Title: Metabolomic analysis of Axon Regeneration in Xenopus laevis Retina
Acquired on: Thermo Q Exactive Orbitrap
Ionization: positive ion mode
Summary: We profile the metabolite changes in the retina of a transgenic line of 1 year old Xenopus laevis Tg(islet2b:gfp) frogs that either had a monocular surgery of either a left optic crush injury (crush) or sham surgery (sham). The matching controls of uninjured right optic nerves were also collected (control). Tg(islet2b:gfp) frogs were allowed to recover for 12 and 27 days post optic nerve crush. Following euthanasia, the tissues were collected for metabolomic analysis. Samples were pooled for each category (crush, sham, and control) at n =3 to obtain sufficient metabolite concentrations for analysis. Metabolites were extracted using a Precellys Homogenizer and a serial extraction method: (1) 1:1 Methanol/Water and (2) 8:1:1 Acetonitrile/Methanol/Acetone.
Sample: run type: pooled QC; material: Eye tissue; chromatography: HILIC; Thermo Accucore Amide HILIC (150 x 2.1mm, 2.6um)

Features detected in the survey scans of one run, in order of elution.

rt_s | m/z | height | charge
77 | 233.201 | 5.5e5 | 1
77 | 228.268 | 4.8e5 | 1
77 | 220.090 | 4.3e5 | -
77 | 132.102 | 4.3e5 | -
77 | 167.154 | 3.9e5 | -
77 | 331.208 | 3.9e5 | -
77 | 139.123 | 3.8e5 | -
77 | 346.309 | 3.8e5 | 1
77 | 398.240 | 3.6e5 | -
77 | 141.138 | 3.6e5 | -
77 | 119.118 | 3.4e5 | -
77 | 415.210 | 3.3e5 | -
77 | 231.127 | 3.2e5 | -
77 | 164.040 | 3.2e5 | -
77 | 100.112 | 3.1e5 | -
77 | 393.208 | 3.1e5 | -
77 | 127.123 | 3.0e5 | -
77 | 146.980 | 3.0e5 | -
77 | 118.123 | 2.7e5 | -
77 | 277.077 | 2.7e5 | 1
77 | 313.320 | 2.7e5 | 1
77 | 318.278 | 2.5e5 | 1
77 | 208.117 | 2.5e5 | -
77 | 337.145 | 2.5e5 | -
77 | 443.333 | 2.5e5 | -
77 | 365.156 | 2.4e5 | -
77 | 220.079 | 2.3e5 | -
77 | 314.304 | 2.3e5 | -
77 | 118.086 | 2.3e5 | -
77 | 411.161 | 2.2e5 | 1
77 | 233.078 | 2.2e5 | -
77 | 271.274 | 2.2e5 | -
77 | 493.312 | 2.2e5 | 1
77 | 299.305 | 2.1e5 | -
77 | 409.182 | 2.1e5 | -
77 | 160.133 | 2.0e5 | -
77 | 155.144 | 2.0e5 | -
77 | 415.302 | 2.0e5 | -
77 | 376.258 | 1.9e5 | -
77 | 326.377 | 1.9e5 | 1
77 | 371.091 | 1.8e5 | 1
77 | 116.107 | 1.8e5 | -
77 | 348.325 | 1.8e5 | -
77 | 285.289 | 1.7e5 | -
77 | 429.317 | 1.7e5 | -
77 | 270.278 | 1.7e5 | -
77 | 399.307 | 1.7e5 | -
77 | 437.234 | 1.7e5 | -
77 | 203.175 | 1.7e5 | -
77 | 449.286 | 1.6e5 | -
77 | 537.338 | 1.6e5 | 1
77 | 387.086 | 1.6e5 | -
77 | 155.154 | 1.6e5 | -
77 | 597.338 | 1.6e5 | 1
77 | 166.086 | 1.5e5 | -
77 | 527.273 | 1.5e5 | -
77 | 312.289 | 1.5e5 | -
77 | 258.278 | 1.5e5 | -
77 | 148.096 | 1.4e5 | -
77 | 483.247 | 1.4e5 | -
77 | 371.276 | 1.4e5 | -
77 | 587.273 | 1.4e5 | -
77 | 553.312 | 1.4e5 | -
77 | 342.336 | 1.4e5 | -
77 | 631.299 | 1.4e5 | -
77 | 401.286 | 1.3e5 | -
77 | 242.283 | 1.3e5 | -
77 | 132.003 | 1.3e5 | -
77 | 641.364 | 1.3e5 | -
77 | 540.424 | 1.3e5 | 1
77 | 190.086 | 1.3e5 | -
77 | 111.092 | 1.3e5 | -
77 | 453.208 | 1.3e5 | -
77 | 385.291 | 1.3e5 | -
77 | 366.291 | 1.2e5 | -
77 | 296.294 | 1.2e5 | -
77 | 581.364 | 1.2e5 | -
77 | 202.180 | 1.1e5 | -
77 | 571.299 | 1.1e5 | -
77 | 204.059 | 1.1e5 | -
77 | 675.325 | 1.1e5 | -
77 | 121.974 | 1.1e5 | -
77 | 243.155 | 1.1e5 | -
77 | 295.087 | 1.1e5 | -
77 | 270.315 | 1.1e5 | -
77 | 141.102 | 1.0e5 | -
77 | 615.325 | 1.0e5 | -
77 | 685.390 | 1.0e5 | -
77 | 165.048 | 1.0e5 | -
77 | 158.154 | 1.0e5 | -
77 | 333.187 | 9.8e4 | -
77 | 625.390 | 9.8e4 | 1
77 | 197.094 | 9.7e4 | -
77 | 497.234 | 9.5e4 | -
77 | 91.054 | 9.1e4 | -
77 | 495.089 | 9.0e4 | -
77 | 338.260 | 8.9e4 | -
77 | 206.102 | 8.7e4 | -
77 | 547.359 | 8.7e4 | -
77 | 272.294 | 8.6e4 | -
77 | 357.260 | 8.6e4 | -
77 | 481.260 | 8.4e4 | -
77 | 405.260 | 8.4e4 | -
77 | 134.073 | 8.2e4 | -
77 | 319.172 | 8.2e4 | -
77 | 159.112 | 8.2e4 | -
77 | 252.143 | 8.1e4 | -
77 | 405.052 | 8.0e4 | -
77 | 155.117 | 7.9e4 | -
77 | 132.076 | 7.7e4 | -
77 | 503.333 | 7.7e4 | -
77 | 519.328 | 7.7e4 | -
77 | 509.286 | 7.6e4 | -
77 | 270.190 | 7.5e4 | -
77 | 374.340 | 7.4e4 | -
77 | 368.351 | 7.4e4 | -
77 | 414.214 | 7.4e4 | -
77 | 314.216 | 7.3e4 | -
77 | 543.247 | 7.1e4 | -
77 | 190.107 | 7.1e4 | -
77 | 302.284 | 7.0e4 | -
77 | 659.351 | 7.0e4 | -
77 | 138.122 | 6.9e4 | -
77 | 563.354 | 6.8e4 | -
77 | 280.190 | 6.5e4 | -
77 | 439.221 | 6.5e4 | -
77 | 228.232 | 6.5e4 | -
77 | 475.302 | 6.5e4 | -
77 | 669.417 | 6.3e4 | -
77 | 505.312 | 6.3e4 | -
77 | 719.351 | 6.3e4 | -
77 | 568.455 | 6.1e4 | -
77 | 713.419 | 6.0e4 | -
77 | 230.247 | 6.0e4 | -
77 | 151.096 | 6.0e4 | -
77 | 150.127 | 5.8e4 | -
77 | 210.133 | 5.8e4 | -
77 | 71.082 | 5.7e4 | -
77 | 511.084 | 5.4e4 | -
77 | 414.335 | 5.4e4 | -
77 | 577.370 | 5.4e4 | -
77 | 317.048 | 5.3e4 | -
77 | 635.411 | 5.2e4 | -
77 | 172.133 | 5.2e4 | -
77 | 703.378 | 5.1e4 | -
77 | 525.287 | 5.1e4 | -
77 | 199.094 | 5.0e4 | -
77 | 546.398 | 5.0e4 | -
77 | 163.032 | 5.0e4 | -
77 | 334.286 | 4.9e4 | -
77 | 607.380 | 4.8e4 | -
77 | 590.424 | 4.7e4 | -
77 | 272.257 | 4.4e4 | -
77 | 221.110 | 4.3e4 | -
77 | 479.094 | 4.2e4 | -
77 | 633.296 | 4.0e4 | -
78 | 88.112 | 4.6e5 | -
78 | 79.990 | 4.6e5 | -
78 | 84.064 | 3.1e5 | -
78 | 87.100 | 2.4e5 | -
78 | 69.045 | 2.0e5 | -
78 | 529.270 | 4.3e4 | -
78 | 319.181 | 3.4e4 | -
80 | 213.152 | 7.9e4 | -
80 | 207.159 | 6.0e4 | -
80 | 130.086 | 5.3e4 | -
80 | 241.183 | 5.1e4 | -
80 | 276.184 | 4.5e4 | -
80 | 358.242 | 3.5e4 | -
84 | 239.148 | 5.9e5 | -
84 | 277.104 | 3.3e5 | -
84 | 321.130 | 2.8e5 | -
84 | 132.102 | 2.7e5 | -
84 | 173.078 | 2.3e5 | -
84 | 119.118 | 1.9e5 | -
84 | 262.133 | 1.8e5 | -
84 | 147.120 | 1.6e5 | -
84 | 118.086 | 1.5e5 | -
84 | 220.079 | 1.4e5 | -
84 | 218.107 | 1.2e5 | -
84 | 215.125 | 1.1e5 | -
84 | 283.174 | 1.0e5 | -
84 | 309.226 | 9.7e4 | -
84 | 284.341 | 7.2e4 | -
84 | 196.126 | 6.7e4 | -
84 | 240.966 | 3.8e4 | -
84 | 366.160 | 3.5e4 | -
87 | 79.990 | 1.4e5 | -
87 | 84.058 | 4.2e4 | -
89 | 88.112 | 3.7e5 | -
93 | 416.284 | 5.2e4 | -
93 | 743.451 | 3.6e4 | -
94 | 301.074 | 4.6e5 | 1
94 | 123.055 | 4.3e5 | -
94 | 277.104 | 2.7e5 | -
94 | 181.062 | 2.7e5 | -
94 | 331.208 | 2.6e5 | 1
94 | 141.138 | 2.6e5 | -
94 | 132.102 | 2.4e5 | -
94 | 365.156 | 2.4e5 | -
94 | 173.078 | 2.3e5 | -
94 | 167.154 | 1.8e5 | -
94 | 118.086 | 1.8e5 | -
94 | 257.178 | 1.6e5 | -
94 | 190.086 | 1.5e5 | -
94 | 284.323 | 1.4e5 | -
94 | 284.338 | 1.4e5 | -
94 | 215.125 | 1.2e5 | -
94 | 270.278 | 1.2e5 | -
94 | 119.118 | 1.2e5 | -
94 | 182.054 | 1.2e5 | -
94 | 155.144 | 1.1e5 | -
94 | 204.059 | 9.8e4 | -
94 | 202.180 | 9.2e4 | -
94 | 283.318 | 6.7e4 | -
94 | 459.328 | 6.3e4 | -
94 | 396.331 | 6.1e4 | -
94 | 121.974 | 6.0e4 | -
94 | 188.164 | 5.9e4 | -
94 | 220.079 | 5.7e4 | -
94 | 228.232 | 5.4e4 | -
94 | 399.307 | 5.0e4 | -
94 | 193.181 | 4.9e4 | -
94 | 352.305 | 4.6e4 | -
94 | 385.291 | 4.6e4 | -
94 | 177.065 | 4.3e4 | -
94 | 176.091 | 4.1e4 | -
94 | 254.283 | 3.9e4 | -
94 | 280.086 | 3.8e4 | -
94 | 158.117 | 3.8e4 | -
94 | 258.306 | 3.6e4 | -
95 | 239.148 | 5.4e5 | 1
95 | 283.174 | 1.6e5 | -
95 | 217.077 | 1.2e5 | -
95 | 291.215 | 1.1e5 | -
95 | 111.092 | 1.1e5 | -
95 | 309.226 | 1.0e5 | -
95 | 295.087 | 9.2e4 | -
95 | 160.133 | 8.9e4 | -
95 | 90.977 | 8.2e4 | -
95 | 141.102 | 7.5e4 | -
95 | 190.107 | 7.3e4 | -
95 | 252.188 | 6.5e4 | -
95 | 285.209 | 6.2e4 | -
95 | 230.247 | 6.0e4 | -
95 | 415.210 | 6.0e4 | -
95 | 207.159 | 4.9e4 | -
95 | 376.258 | 4.9e4 | -
95 | 368.351 | 4.4e4 | -
95 | 174.148 | 4.0e4 | -
95 | 174.185 | 3.5e4 | -
96 | 220.090 | 4.5e5 | -
96 | 208.117 | 2.7e5 | -
96 | 461.271 | 2.2e5 | -
96 | 277.077 | 2.1e5 | -
96 | 301.204 | 1.9e5 | -
96 | 399.249 | 1.2e5 | -
96 | 206.102 | 1.0e5 | -
96 | 164.040 | 9.5e4 | -
96 | 159.112 | 7.3e4 | -
96 | 469.443 | 6.4e4 | -
96 | 151.096 | 5.9e4 | -
102 | 88.112 | 5.1e5 | -
102 | 440.409 | 5.1e5 | 1
102 | 349.182 | 4.1e5 | -
102 | 79.990 | 3.3e5 | -
102 | 432.237 | 3.0e5 | -
102 | 444.331 | 2.8e5 | -
102 | 301.204 | 2.5e5 | -
102 | 416.227 | 2.3e5 | 1
102 | 345.230 | 2.0e5 | -
102 | 468.440 | 1.8e5 | -
102 | 277.104 | 1.7e5 | -
102 | 284.322 | 1.6e5 | -
102 | 434.266 | 1.6e5 | -
102 | 453.208 | 1.6e5 | -
102 | 342.101 | 1.5e5 | -
102 | 301.074 | 1.4e5 | -
102 | 190.086 | 1.4e5 | -
102 | 380.336 | 1.3e5 | -
102 | 493.312 | 1.2e5 | -
102 | 567.348 | 1.2e5 | -
102 | 219.095 | 1.2e5 | -
102 | 327.133 | 1.2e5 | -
102 | 424.362 | 1.0e5 | -
102 | 458.144 | 1.0e5 | -
102 | 631.299 | 1.0e5 | -
102 | 537.338 | 9.5e4 | -
102 | 366.320 | 9.4e4 | -
102 | 285.209 | 8.6e4 | -
102 | 553.312 | 8.6e4 | -
102 | 454.373 | 8.4e4 | -
102 | 230.247 | 8.4e4 | -
102 | 483.247 | 7.7e4 | -
102 | 284.341 | 7.4e4 | -
102 | 560.326 | 7.4e4 | -
102 | 396.331 | 7.2e4 | -
102 | 301.215 | 7.2e4 | -
102 | 91.054 | 7.1e4 | -
102 | 796.540 | 6.4e4 | -
102 | 123.078 | 6.1e4 | -
102 | 326.157 | 5.6e4 | -
102 | 516.301 | 5.4e4 | -
102 | 542.425 | 5.3e4 | -
102 | 329.235 | 5.2e4 | -
102 | 602.236 | 5.2e4 | -
102 | 700.419 | 5.2e4 | -
102 | 200.237 | 5.0e4 | -
102 | 459.328 | 4.8e4 | -
102 | 439.221 | 4.7e4 | -
102 | 197.094 | 4.5e4 | -
102 | 472.274 | 3.8e4 | -
102 | 569.344 | 3.7e4 | -
102 | 107.061 | 3.6e4 | -
102 | 401.308 | 3.5e4 | -
102 | 94.053 | 3.5e4 | -
107 | 71.025 | 1.2e5 | -
108 | 239.148 | 5.4e5 | -
108 | 141.138 | 3.9e5 | -
108 | 277.077 | 3.5e5 | 1
108 | 182.190 | 3.5e5 | -
108 | 566.344 | 3.0e5 | -
108 | 179.063 | 2.9e5 | -
108 | 196.205 | 2.7e5 | -
108 | 144.982 | 2.7e5 | -
108 | 328.138 | 2.7e5 | -
108 | 118.086 | 2.6e5 | -
108 | 173.078 | 2.1e5 | -
108 | 215.125 | 2.0e5 | -
108 | 217.077 | 1.8e5 | -
108 | 148.096 | 1.7e5 | -
108 | 309.226 | 1.5e5 | -
108 | 283.174 | 1.4e5 | -
108 | 291.215 | 1.3e5 | -
108 | 166.086 | 1.3e5 | -
108 | 313.197 | 1.3e5 | -
108 | 495.089 | 1.2e5 | -
108 | 158.154 | 1.2e5 | -
108 | 285.327 | 1.2e5 | -
108 | 233.078 | 1.2e5 | -
108 | 334.158 | 1.0e5 | -
108 | 159.112 | 9.9e4 | -
108 | 174.185 | 9.5e4 | -
108 | 252.143 | 8.8e4 | -
108 | 245.128 | 8.1e4 | -
108 | 155.117 | 7.5e4 | -
108 | 186.185 | 7.4e4 | -
108 | 280.190 | 7.1e4 | -
108 | 190.107 | 7.0e4 | -
108 | 368.351 | 6.5e4 | -
108 | 480.289 | 5.5e4 | -
110 | 132.102 | 5.9e5 | -
110 | 233.200 | 5.5e5 | 1
110 | 228.268 | 5.5e5 | 1
110 | 476.305 | 5.4e5 | 1
110 | 301.074 | 5.1e5 | -
110 | 331.208 | 4.5e5 | -
110 | 346.309 | 4.4e5 | 1
110 | 139.123 | 4.4e5 | -
110 | 520.331 | 4.0e5 | -
110 | 393.208 | 4.0e5 | -
110 | 127.123 | 3.8e5 | -
110 | 532.383 | 3.7e5 | -
110 | 130.159 | 3.3e5 | -
110 | 271.274 | 3.3e5 | 1
110 | 114.128 | 3.3e5 | -
110 | 330.226 | 3.2e5 | 1
110 | 488.357 | 3.1e5 | 1
110 | 314.304 | 3.1e5 | 1
110 | 522.318 | 3.0e5 | 1
110 | 118.123 | 3.0e5 | -
110 | 299.305 | 3.0e5 | 1
110 | 313.320 | 2.9e5 | 1
110 | 365.156 | 2.9e5 | -
110 | 173.107 | 2.9e5 | -
110 | 328.232 | 2.8e5 | -
110 | 620.435 | 2.8e5 | 1
110 | 321.130 | 2.8e5 | -
110 | 119.118 | 2.7e5 | -
110 | 167.154 | 2.6e5 | -
110 | 318.278 | 2.6e5 | -
110 | 277.104 | 2.6e5 | -
110 | 326.377 | 2.5e5 | 1
110 | 437.234 | 2.5e5 | -
110 | 285.289 | 2.4e5 | -
110 | 348.325 | 2.4e5 | -
110 | 654.396 | 2.4e5 | 1
110 | 203.175 | 2.3e5 | -
110 | 111.092 | 2.3e5 | -
110 | 337.145 | 2.2e5 | -
110 | 557.178 | 2.2e5 | 1
110 | 387.086 | 2.1e5 | -
110 | 409.182 | 2.0e5 | -
110 | 258.278 | 2.0e5 | -
110 | 371.091 | 2.0e5 | -
110 | 453.208 | 2.0e5 | -
110 | 312.289 | 1.9e5 | -
110 | 493.312 | 1.9e5 | -
110 | 270.278 | 1.9e5 | -
110 | 160.133 | 1.8e5 | -
